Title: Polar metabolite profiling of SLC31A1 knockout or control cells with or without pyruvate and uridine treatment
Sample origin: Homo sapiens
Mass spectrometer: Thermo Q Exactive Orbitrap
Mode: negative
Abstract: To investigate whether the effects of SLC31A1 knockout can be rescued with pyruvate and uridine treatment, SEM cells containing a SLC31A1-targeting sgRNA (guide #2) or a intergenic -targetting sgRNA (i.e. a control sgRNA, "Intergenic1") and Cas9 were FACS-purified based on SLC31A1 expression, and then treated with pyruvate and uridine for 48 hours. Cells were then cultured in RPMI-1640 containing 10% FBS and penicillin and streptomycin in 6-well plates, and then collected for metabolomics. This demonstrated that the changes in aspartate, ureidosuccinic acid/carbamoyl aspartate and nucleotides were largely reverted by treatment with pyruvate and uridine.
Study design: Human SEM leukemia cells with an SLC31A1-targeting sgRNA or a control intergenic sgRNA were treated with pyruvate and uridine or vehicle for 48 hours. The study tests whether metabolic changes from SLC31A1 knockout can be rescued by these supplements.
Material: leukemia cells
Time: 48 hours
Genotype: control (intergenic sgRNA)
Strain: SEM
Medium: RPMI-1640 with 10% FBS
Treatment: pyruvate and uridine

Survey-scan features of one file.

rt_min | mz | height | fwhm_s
2.72 | 222.015 | 9.6e4 | 3
2.72 | 399.058 | 9.0e4 | 21
2.72 | 346.981 | 8.5e4 | 25
2.72 | 482.254 | 8.2e4 | 4
2.72 | 159.066 | 7.4e4 | 18
2.74 | 339.030 | 5.4e5 | 22
2.74 | 353.049 | 3.9e5 | 12
2.74 | 407.002 | 2.6e5 | 29
2.74 | 397.947 | 6.4e5 | 29
2.74 | 87.009 | 5.5e5 | 27
2.74 | 490.881 | 5.4e5 | 37
2.74 | 179.989 | 3.5e5 | 45
2.74 | 181.062 | 2.8e5 | 34
2.74 | 211.073 | 2.1e5 | 24
2.74 | 112.988 | 1.9e5 | 9
2.74 | 149.043 | 1.7e5 | 21
2.74 | 150.998 | 1.3e5 | 48
2.74 | 130.051 | 1.2e5 | 22
2.74 | 135.099 | 1.2e5 | 13
2.74 | 734.010 | 1.1e5 | 12
2.74 | 534.995 | 1.1e5 | 15
2.74 | 102.002 | 9.8e4 | 11
2.74 | 449.011 | 9.6e4 | 4
2.74 | 370.973 | 9.6e4 | 6
2.74 | 577.090 | 9.0e4 | 12
2.76 | 364.990 | 1.1e5 | 22
2.77 | 100.040 | 1.5e6 | 16
2.77 | 121.029 | 1.1e6 | 31
2.77 | 148.989 | 3.3e5 | 6
2.77 | 178.986 | 3.1e5 | 12
2.77 | 190.054 | 2.8e5 | 24
2.77 | 98.025 | 2.6e5 | 21
2.77 | 179.056 | 2.4e5 | 12
2.77 | 366.058 | 1.0e5 | 22
2.77 | 240.051 | 8.2e4 | 9
2.77 | 199.991 | 8.1e4 | 13
2.79 | 135.062 | 2.1e5 | 13
2.79 | 415.008 | 1.1e5 | 22
2.79 | 143.035 | 9.0e4 | 9
2.82 | 223.985 | 1.1e6 | 57
2.82 | 448.967 | 8.3e5 | 57
2.82 | 116.035 | 3.6e5 | 19
2.82 | 563.020 | 2.1e5 | 18
2.82 | 140.035 | 1.1e5 | 15
2.82 | 114.020 | 1.1e5 | 19
2.82 | 176.028 | 1.0e5 | 37
2.82 | 99.045 | 8.6e4 | 10
2.82 | 155.035 | 8.5e4 | 6
2.82 | 250.018 | 8.2e4 | 21
2.82 | 137.062 | 8.1e4 | 6
2.84 | 126.968 | 9.6e5 | 10
2.84 | 122.995 | 6.1e5 | 67
2.84 | 209.057 | 5.9e5 | 31
2.84 | 180.996 | 2.2e5 | 64
2.84 | 179.003 | 1.6e5 | 10
2.84 | 399.943 | 1.1e5 | 25
2.84 | 123.902 | 1.1e5 | 15
2.84 | 131.035 | 1.1e5 | 15
2.84 | 121.998 | 1.0e5 | 9
2.84 | 225.041 | 7.5e4 | 3
2.87 | 178.984 | 4.0e5 | 19
2.87 | 253.047 | 2.7e5 | 24
2.87 | 192.049 | 1.7e5 | 9
2.87 | 223.025 | 1.1e5 | 10
2.87 | 135.945 | 1.0e5 | 19
2.87 | 480.891 | 8.6e4 | 16
2.87 | 192.030 | 7.5e4 | 19
2.89 | 179.046 | 2.6e5 | 33
2.89 | 287.997 | 1.5e5 | 22
2.89 | 491.884 | 9.7e4 | 37
2.89 | 233.155 | 7.5e4 | 4
2.91 | 366.971 | 8.8e5 | 30
2.91 | 492.877 | 1.4e5 | 24
2.92 | 256.046 | 9.0e5 | 33
2.92 | 378.989 | 6.7e5 | 27
2.92 | 290.979 | 6.0e5 | 29
2.92 | 382.973 | 5.4e5 | 27
2.92 | 153.992 | 3.8e5 | 7
2.92 | 320.973 | 3.7e5 | 21
2.92 | 442.932 | 1.8e5 | 28
2.92 | 148.946 | 1.7e5 | 22
2.92 | 126.020 | 1.3e5 | 31
2.92 | 274.057 | 9.4e4 | 10
2.92 | 849.613 | 9.0e4 | 10
2.92 | 119.025 | 8.9e4 | 6
2.92 | 258.034 | 8.3e4 | 9
2.92 | 449.012 | 8.2e4 | 6
2.92 | 194.007 | 7.8e4 | 6
2.94 | 413.964 | 9.2e4 | 10
2.94 | 130.931 | 2.4e5 | 36
2.94 | 163.985 | 1.3e5 | 15
2.94 | 672.910 | 1.2e5 | 13
2.94 | 129.031 | 1.1e5 | 9
2.94 | 177.997 | 9.6e4 | 15
2.97 | 99.045 | 1.0e5 | 6
2.97 | 277.975 | 8.6e4 | 6
2.99 | 412.956 | 6.4e5 | 24
2.99 | 257.030 | 4.4e5 | 18
2.99 | 291.982 | 1.3e5 | 12
2.99 | 426.705 | 1.2e5 | 7
